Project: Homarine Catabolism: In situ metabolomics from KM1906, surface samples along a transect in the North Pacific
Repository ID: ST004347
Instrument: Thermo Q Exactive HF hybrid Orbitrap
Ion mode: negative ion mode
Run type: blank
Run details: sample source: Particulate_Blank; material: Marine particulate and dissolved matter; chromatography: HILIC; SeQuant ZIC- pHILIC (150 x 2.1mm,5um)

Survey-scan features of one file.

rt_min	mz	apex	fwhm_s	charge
2.62	168.050	1.2e5	61	-
2.62	233.924	6.7e4	20	-
2.64	111.936	5.8e4	13	-
2.64	112.985	4.8e4	4	-
2.65	312.173	5.5e4	6	-
2.65	151.039	5.5e4	12	-
2.65	124.021	3.9e4	16	-
2.67	194.939	1.4e5	38	-
2.70	292.192	7.7e4	15	-
2.72	210.932	2.5e5	211	-
2.72	364.890	6.7e4	11	-
2.72	93.045	5.7e4	6	-
2.72	99.008	3.9e4	7	-
2.73	84.008	1.3e5	138	-
2.73	212.017	9.3e4	13	-
2.73	285.271	7.6e4	16	-
2.73	96.008	7.4e4	31	-
2.76	109.040	2.7e5	10	-
2.76	132.056	2.2e5	6	-
2.76	82.040	2.0e5	4	-
2.76	86.024	1.9e5	6	-
2.76	134.035	1.5e5	7	-
2.76	82.029	1.3e5	7	-
2.76	92.024	1.2e5	7	-
2.76	212.240	8.1e4	8	-
2.76	95.024	7.5e4	7	-
2.76	117.055	6.4e4	17	-
2.76	63.961	6.0e4	46	-
2.76	206.046	4.7e4	9	-
2.76	100.039	4.7e4	7	-
2.78	227.084	1.0e5	8	-
2.78	283.630	6.1e4	26	-
2.79	196.910	4.9e4	8	-
2.79	122.024	4.5e4	4	-
2.81	74.992	2.7e5	8	-
2.81	125.060	5.1e4	6	-
2.82	253.217	7.3e4	10	-
2.84	269.249	8.9e4	18	-
2.84	115.003	5.9e4	17	-
2.86	135.970	1.6e5	33	-
